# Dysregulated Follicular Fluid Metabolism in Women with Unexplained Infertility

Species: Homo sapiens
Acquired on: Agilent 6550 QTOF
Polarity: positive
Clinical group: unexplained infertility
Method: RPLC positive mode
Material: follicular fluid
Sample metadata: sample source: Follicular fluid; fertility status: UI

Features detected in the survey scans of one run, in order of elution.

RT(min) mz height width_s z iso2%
8.44 442.349 2.4e4 26 1 -
8.44 504.303 2.3e4 22 1 -
8.44 344.210 1.9e4 36 1 -
8.44 417.332 1.9e4 36 1 -
8.44 260.235 1.6e4 36 1 -
8.49 482.322 4.2e5 23 1 4
8.49 478.291 9.3e4 23 1 -
8.55 542.320 3.5e5 19 1 -
8.55 502.291 3.1e4 26 1 -
8.55 566.318 2.8e4 19 1 -
8.55 441.320 2.4e4 23 - -
8.55 463.300 1.6e4 26 1 -
8.60 520.338 7.8e6 23 1 -
8.60 544.338 8.6e5 27 1 -
8.60 486.374 2.7e4 23 1 -
8.66 502.325 4.4e4 27 1 -
8.66 508.335 3.7e4 27 1 -
8.66 454.290 3.3e4 30 - -
8.66 485.344 3.1e4 27 - -
8.66 502.369 3.0e4 24 1 -
8.66 989.650 2.8e4 20 1 -
8.66 507.325 2.3e4 27 - -
8.66 228.231 1.9e4 30 1 -
8.71 568.336 8.1e4 34 1 -
8.71 424.339 4.0e4 40 1 -
8.71 530.400 2.9e4 27 1 -
8.71 977.652 2.3e4 21 1 15
8.77 184.072 1.2e5 49 1 -
8.83 529.370 3.5e4 34 - -
8.83 574.424 3.3e4 33 1 -
8.83 551.351 2.3e4 27 1 -
8.95 991.669 2.5e6 30 1 16
8.95 590.423 8.0e4 24 1 7
8.95 595.377 2.8e4 27 1 -
8.95 480.306 2.1e4 27 1 -
9.00 496.341 1.2e7 53 1 6
9.00 478.327 1.9e5 44 1 -
9.00 573.396 4.3e4 30 - -
9.00 618.450 3.7e4 21 1 -
9.06 634.449 9.6e4 29 1 7
9.06 662.475 3.5e4 20 1 -
9.06 639.404 2.9e4 26 1 -
9.11 104.107 6.5e4 83 1 -
9.11 617.422 5.5e4 25 - -
9.16 706.501 2.8e4 16 1 -
9.16 683.429 2.4e4 28 1 -
9.16 975.670 2.3e4 26 1 -
9.21 678.475 1.1e5 28 1 8
9.21 661.448 6.9e4 25 - -
9.21 400.338 5.5e4 36 - -
9.21 570.351 5.0e4 34 1 -
9.21 977.685 2.9e4 26 1 14
9.26 522.353 4.3e6 32 1 -
9.26 518.320 5.1e5 28 1 -
9.26 459.246 2.0e4 28 - -
9.26 727.455 2.0e4 28 1 -
9.31 480.342 2.6e5 28 1 -
9.31 722.501 1.0e5 28 1 10
9.31 399.323 9.7e4 25 - -
9.31 705.474 5.9e4 25 - -
9.31 504.340 4.4e4 28 1 -
9.31 750.520 2.3e4 31 1 -
9.31 305.245 2.3e4 28 1 -
9.39 510.354 6.2e5 30 1 4
9.39 482.358 4.0e5 28 1 3
9.39 426.355 9.3e4 25 1 -
9.39 766.526 8.3e4 25 1 9
9.39 749.500 4.8e4 25 - -
9.39 572.366 4.5e4 33 - -
9.39 282.277 1.8e4 56 - -
9.39 771.480 1.7e4 25 1 16
9.42 315.231 4.6e5 82 1 -
9.42 508.374 2.9e5 30 1 -
9.42 548.367 2.1e5 30 1 -
9.42 482.322 7.3e4 16 1 -
9.42 810.552 5.3e4 27 1 11
9.42 532.334 3.1e4 22 1 -
9.42 398.238 2.8e4 55 1 -
9.42 793.525 2.7e4 27 - -
9.42 331.224 2.6e4 85 1 -
9.42 413.303 2.6e4 27 1 -
9.42 415.318 2.3e4 30 1 -
9.42 317.243 1.9e4 85 1 -
9.42 401.339 1.8e4 80 1 -
9.42 794.547 1.8e4 27 1 -
9.47 256.263 9.4e5 21 1 1
9.47 397.308 1.2e5 21 1 -
9.47 331.261 2.6e4 27 1 -
9.47 536.366 2.4e4 30 1 -
9.53 358.225 4.8e4 36 1 -
9.57 854.577 3.0e4 34 1 13
9.65 270.312 1.9e4 32 1 -
9.65 334.308 1.9e4 32 1 -
9.71 524.371 1.2e7 33 1 7
9.71 546.351 8.0e5 35 1 -
9.71 506.358 1.5e5 27 1 -
9.71 428.370 2.1e4 30 - -
9.71 543.341 2.1e4 27 2 -
9.76 550.383 3.2e5 26 1 -
9.76 270.278 6.4e4 40 1 -
9.76 333.276 3.8e4 30 1 -
9.76 487.276 2.4e4 35 1 -
9.76 440.406 2.0e4 33 1 -
9.76 898.603 1.9e4 30 1 19
9.82 310.308 4.4e4 33 - -
9.82 562.323 2.2e4 35 1 14
9.87 510.388 1.0e5 22 1 -
9.87 538.384 8.9e4 28 1 -
9.87 298.309 8.9e4 22 1 -
9.87 326.340 7.7e4 22 1 -
9.87 604.307 1.6e4 36 1 38
9.92 359.292 6.8e4 22 1 -
9.92 413.264 6.4e4 22 1 -
9.92 540.423 6.0e4 22 1 8
9.92 336.324 3.1e4 25 1 -
9.92 536.406 1.7e4 31 - -
9.92 491.368 1.6e4 22 1 -
9.97 637.303 1.8e6 15 1 7
9.97 284.294 1.6e6 21 1 2
9.97 391.282 1.4e5 21 1 -
9.97 659.283 1.3e5 18 1 6
9.97 669.334 1.2e5 18 1 7
9.97 436.340 1.1e5 21 1 5
9.97 714.385 9.8e4 18 1 8
9.97 920.588 7.8e4 15 1 15
9.97 581.239 6.6e4 15 1 9
9.97 149.023 6.3e4 24 1 -
9.97 405.370 3.8e4 37 1 -
9.97 312.324 3.5e4 58 1 -
9.97 469.385 2.8e4 18 1 -
9.97 346.308 2.1e4 22 1 -
9.97 514.443 2.0e4 21 1 -
9.97 121.028 1.8e4 21 - -
9.97 279.157 1.8e4 31 - -
10.01 682.361 2.9e6 18 1 8
10.01 974.636 2.6e5 15 1 17
10.01 668.344 1.0e5 18 - -
10.01 654.328 7.1e4 18 - -
10.01 655.322 4.5e4 18 1 -
10.01 362.339 4.4e4 21 1 -
10.01 696.370 4.2e4 18 1 -
10.01 521.417 4.0e4 27 1 -
10.01 584.484 3.6e4 27 1 -
10.01 621.306 2.9e4 18 1 -
10.01 425.376 2.5e4 28 1 -
10.01 433.364 2.0e4 37 1 -
10.01 666.363 1.9e4 18 1 -
10.01 561.408 1.9e4 24 - -
10.01 700.369 1.9e4 21 1 -
10.08 321.313 9.1e4 21 1 -
10.08 360.321 7.6e4 24 - -
10.08 530.428 4.3e4 18 - -
10.08 575.483 4.1e4 15 1 -
10.08 563.425 3.8e4 21 - -
10.08 361.319 2.1e4 24 - -
10.08 503.406 1.8e4 40 1 -
10.08 303.302 1.8e4 21 - -
10.12 338.340 2.6e6 25 1 -
10.12 675.673 1.7e5 16 1 10
10.12 340.352 1.0e5 34 1 -
10.12 586.500 5.4e4 21 1 -
10.12 468.437 3.7e4 21 1 24
10.12 482.417 3.4e4 22 1 -
10.12 519.400 2.2e4 28 1 -
10.12 421.362 2.2e4 28 1 -
10.12 449.359 1.7e4 41 1 -
10.17 383.397 1.5e5 25 1 4
10.17 552.399 8.9e4 25 1 -
10.17 568.455 7.1e4 19 1 9
10.17 566.472 2.7e4 25 1 -
10.17 354.370 2.3e4 19 1 -
10.17 540.456 2.3e4 25 1 -
10.23 578.415 1.1e5 18 1 -
10.23 367.334 6.9e4 22 1 -
10.23 562.422 2.9e4 25 - -
10.23 419.347 2.2e4 28 1 -
10.23 542.473 2.0e4 22 - -
10.23 478.421 1.7e4 22 - -
10.28 568.487 5.8e4 19 1 -
10.28 464.371 5.6e4 19 - -
10.28 419.313 5.1e4 22 1 -
10.28 470.417 2.5e4 19 1 -
10.28 603.517 2.3e4 16 - -
10.28 615.455 2.3e4 27 1 -
10.28 523.433 2.0e4 25 - -
10.28 374.339 2.0e4 19 1 -
10.34 640.548 2.9e5 22 1 -
10.34 585.267 1.1e5 25 1 6
10.34 299.137 9.3e4 25 1 -
10.34 383.329 8.6e4 19 1 -
10.34 638.531 8.4e4 25 1 -
10.34 617.471 8.2e4 19 - -
10.34 564.439 5.4e4 24 1 -
10.34 480.437 4.3e4 19 1 -
10.34 595.492 4.2e4 22 - -
10.34 435.380 4.2e4 19 1 -
10.34 538.421 3.4e4 22 1 -
10.34 558.459 3.2e4 19 - -
10.34 505.421 3.0e4 22 1 14
10.34 592.485 2.9e4 19 - -
